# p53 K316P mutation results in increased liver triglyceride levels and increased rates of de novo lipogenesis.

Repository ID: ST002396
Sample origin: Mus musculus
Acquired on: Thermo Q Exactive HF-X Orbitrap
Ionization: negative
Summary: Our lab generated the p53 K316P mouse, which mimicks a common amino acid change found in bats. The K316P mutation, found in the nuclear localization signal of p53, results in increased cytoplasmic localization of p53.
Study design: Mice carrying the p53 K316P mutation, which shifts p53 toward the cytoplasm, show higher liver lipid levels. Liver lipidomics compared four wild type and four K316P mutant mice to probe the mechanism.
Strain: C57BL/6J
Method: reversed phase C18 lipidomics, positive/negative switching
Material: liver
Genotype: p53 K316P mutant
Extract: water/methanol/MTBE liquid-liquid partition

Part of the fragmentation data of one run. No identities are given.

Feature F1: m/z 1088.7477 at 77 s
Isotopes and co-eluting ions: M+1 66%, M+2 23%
mz RA
101.071 41
143.118 53
155.082 44
170.165 25
186.124 25
197.129 65
215.209 100
215.235 58
256.204 44
282.182 22
576.131 24
893.604 31
1088.752 41

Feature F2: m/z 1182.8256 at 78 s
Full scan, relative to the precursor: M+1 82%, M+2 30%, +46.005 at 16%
mz RA
136.914 65
207.815 75
249.160 74
484.559 75
493.105 81
757.723 100

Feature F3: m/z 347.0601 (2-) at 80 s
mz RA
60.859 31
62.774 18
68.995 49
69.331 14
79.513 16
81.059 15
91.887 20
100.637 15
112.984 50
215.300 100
219.049 16
306.976 20
326.991 18

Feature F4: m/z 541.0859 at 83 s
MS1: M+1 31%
mz RA
60.897 22
98.861 10
118.839 10
152.049 9
213.014 72
215.080 73
392.325 12
474.426 11
497.095 100
533.047 11

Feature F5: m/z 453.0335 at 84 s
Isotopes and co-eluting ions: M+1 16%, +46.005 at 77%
mz RA
60.990 9
92.995 8
143.010 29
213.014 55
302.235 11
453.035 100

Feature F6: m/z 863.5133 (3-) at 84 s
mz RA
216.656 66
216.681 100
435.022 92

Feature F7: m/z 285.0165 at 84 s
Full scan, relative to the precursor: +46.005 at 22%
mz RA
73.942 8
178.992 8
216.989 11
244.982 19
257.021 100
264.988 16

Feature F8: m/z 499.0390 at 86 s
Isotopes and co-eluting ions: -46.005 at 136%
mz RA
125.096 25
187.097 39
267.808 13
302.236 24
302.284 12
391.271 12
453.032 100

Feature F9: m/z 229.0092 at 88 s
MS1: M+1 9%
mz RA
229.009 100

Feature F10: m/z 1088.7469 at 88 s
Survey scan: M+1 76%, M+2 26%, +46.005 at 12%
mz RA
101.071 30
118.839 30
121.014 24
143.118 41
155.082 64
183.114 27
186.125 30
197.129 100
633.932 27
787.160 27
893.626 49
1088.742 44

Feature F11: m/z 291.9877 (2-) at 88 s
mz RA
217.328 6
228.025 98
291.987 100

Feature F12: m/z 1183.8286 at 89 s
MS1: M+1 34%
mz RA
154.946 35
302.190 100
398.768 36
877.231 44
887.508 38

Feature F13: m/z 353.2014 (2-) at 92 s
mz RA
60.808 7
68.956 3
69.475 3
70.841 3
74.123 3
96.959 35
101.348 4
110.798 3
141.640 4
149.954 3
215.673 20
295.843 3
353.200 100

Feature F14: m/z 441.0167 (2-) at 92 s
mz RA
52.832 4
60.807 7
79.991 5
89.112 3
94.040 4
96.959 11
120.040 4
173.173 4
210.472 5
215.663 18
215.690 8
255.586 4
329.223 5
397.275 5
441.017 100
468.725 5

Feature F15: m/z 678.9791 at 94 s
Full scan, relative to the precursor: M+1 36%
mz RA
60.899 29
166.992 72
215.092 100
302.190 16

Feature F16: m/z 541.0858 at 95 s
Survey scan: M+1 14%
mz RA
76.880 13
195.023 15
213.014 74
215.077 62
215.103 23
276.236 11
302.235 20
497.095 100

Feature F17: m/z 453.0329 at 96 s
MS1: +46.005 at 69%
mz RA
60.982 8
60.985 9
135.848 7
143.010 23
202.208 6
213.014 49
223.937 7
453.034 100

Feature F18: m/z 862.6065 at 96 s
mz RA
60.979 75
93.903 38
137.898 36
175.015 34
213.014 100
222.865 38
435.022 51
598.173 40
727.733 39

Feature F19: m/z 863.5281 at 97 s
mz RA
110.141 33
112.014 36
213.014 100
249.260 45

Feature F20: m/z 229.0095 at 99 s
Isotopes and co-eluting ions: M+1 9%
mz RA
229.009 100

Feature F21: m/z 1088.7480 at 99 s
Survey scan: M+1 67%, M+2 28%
mz RA
101.071 61
143.118 34
148.006 33
155.082 70
197.129 100
256.203 43
282.182 35
508.353 31
677.380 30
723.486 30
729.778 29
893.615 42
965.237 38
1088.748 46

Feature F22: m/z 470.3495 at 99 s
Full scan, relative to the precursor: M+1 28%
mz RA
81.022 8
111.080 78
140.167 10
173.081 100
258.831 11
346.149 9
470.347 24

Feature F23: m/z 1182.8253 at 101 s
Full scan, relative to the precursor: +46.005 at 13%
mz RA
90.051 100
176.094 88
252.823 94
468.118 100

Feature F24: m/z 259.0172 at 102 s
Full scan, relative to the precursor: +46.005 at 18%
mz RA
60.986 2
143.010 10
163.017 2
192.989 2
211.017 3
213.014 28
218.987 1
231.025 1
239.015 5
257.005 2
259.017 100

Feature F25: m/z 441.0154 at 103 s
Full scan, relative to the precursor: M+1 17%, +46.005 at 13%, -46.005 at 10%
mz RA
96.959 8
127.870 8
164.927 5
217.254 15
257.076 4
313.275 4
441.016 100

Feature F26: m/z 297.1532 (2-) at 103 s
mz RA
60.735 2
63.777 1
64.888 1
135.401 1
183.012 11
184.020 3
198.036 1
216.491 2
216.517 4
219.360 1
228.989 2
248.995 1
256.027 1
256.985 5
276.991 4
297.153 100
301.941 1

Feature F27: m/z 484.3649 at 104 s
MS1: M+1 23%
mz RA
59.690 6
60.843 10
100.383 7
125.096 73
187.097 100
210.287 7
215.387 39
255.345 6
484.365 14

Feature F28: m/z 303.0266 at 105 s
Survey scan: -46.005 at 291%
mz RA
68.004 10
125.966 8
127.108 9
128.094 8
212.948 9
216.989 22
217.156 38
254.987 10
257.022 100
262.991 11
269.263 10
276.242 10
282.978 24

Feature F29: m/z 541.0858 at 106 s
mz RA
60.982 39
97.090 16
213.014 100
416.436 16
497.095 96

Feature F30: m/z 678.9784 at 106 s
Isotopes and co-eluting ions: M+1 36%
mz RA
60.980 42
149.002 28
150.978 21
166.992 100
192.210 24
302.340 21

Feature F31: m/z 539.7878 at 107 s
mz RA
60.891 17
60.894 21
76.938 14
90.051 16
215.114 100
215.139 41
496.096 19

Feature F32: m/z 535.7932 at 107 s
mz RA
52.991 25
60.689 46
87.019 25
154.191 33
217.338 100

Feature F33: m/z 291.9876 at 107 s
mz RA
228.025 100
291.987 97

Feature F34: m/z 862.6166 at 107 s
mz RA
213.015 100
613.335 42

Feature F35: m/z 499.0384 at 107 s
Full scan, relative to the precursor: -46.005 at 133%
mz RA
67.884 20
105.001 18
171.108 21
453.033 100

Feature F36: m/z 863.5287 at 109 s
mz RA
60.979 77
112.989 37
188.164 38
213.014 100
215.906 35
302.234 67
485.245 38

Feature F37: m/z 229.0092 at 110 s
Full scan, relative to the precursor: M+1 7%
mz RA
229.009 100

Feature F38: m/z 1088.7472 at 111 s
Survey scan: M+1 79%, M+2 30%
mz RA
101.071 57
122.878 33
143.119 77
155.082 50
197.129 100
225.161 33
256.201 42
508.352 39
553.404 36
878.765 32
893.603 58

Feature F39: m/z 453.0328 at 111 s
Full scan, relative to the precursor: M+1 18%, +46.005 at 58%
mz RA
54.923 8
92.995 9
143.010 23
213.014 47
302.231 10
453.034 100

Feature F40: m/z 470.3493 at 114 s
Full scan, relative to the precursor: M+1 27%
mz RA
83.049 7
111.081 73
120.025 7
129.935 6
173.082 100
300.704 6
470.350 10

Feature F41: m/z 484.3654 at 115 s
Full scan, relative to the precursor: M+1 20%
mz RA
97.065 4
125.096 74
187.097 100
203.188 5
438.763 5
438.843 4
451.051 5
484.366 14

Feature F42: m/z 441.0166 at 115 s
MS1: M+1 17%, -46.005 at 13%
mz RA
96.959 7
164.114 5
210.209 4
246.978 4
302.231 6
380.978 5
420.997 5
441.017 100

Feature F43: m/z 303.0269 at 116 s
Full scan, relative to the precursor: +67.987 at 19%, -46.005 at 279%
mz RA
175.075 9
216.989 26
217.136 18
217.161 24
257.021 100
262.992 13
282.981 32

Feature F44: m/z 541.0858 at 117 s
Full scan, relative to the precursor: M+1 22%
mz RA
60.979 20
131.991 11
168.927 12
213.014 76
214.822 71
214.848 31
497.095 100

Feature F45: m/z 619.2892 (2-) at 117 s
mz RA
53.131 9
57.586 10
60.975 12
60.978 14
67.127 10
80.732 8
92.817 9
95.958 10
107.653 9
152.995 26
185.721 11
187.959 10
214.823 100
303.233 16
448.234 11
626.744 11

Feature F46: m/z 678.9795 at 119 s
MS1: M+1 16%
mz RA
60.980 54
60.983 60
79.066 33
166.992 100
177.870 38
302.237 88
348.929 42
427.728 36
551.864 45
585.036 37

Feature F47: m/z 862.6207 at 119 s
mz RA
123.921 43
213.015 100
435.025 51
720.365 51

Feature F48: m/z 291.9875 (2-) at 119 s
mz RA
60.982 4
79.956 10
228.025 100
291.987 99
302.234 4

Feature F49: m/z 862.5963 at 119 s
mz RA
172.999 5
193.008 10
213.014 100
257.005 7
275.292 4
327.005 4
347.012 13
367.019 14
387.025 11
434.027 9
435.023 26
580.051 5

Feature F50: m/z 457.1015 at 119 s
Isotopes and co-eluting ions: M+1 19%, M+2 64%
mz RA
125.872 16
130.927 4
157.862 6
160.841 100
167.870 7
421.123 12

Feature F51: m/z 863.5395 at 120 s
mz RA
60.979 66
81.027 32
98.900 29
100.958 33
213.014 100
213.142 31
216.864 33
512.986 35
805.655 33
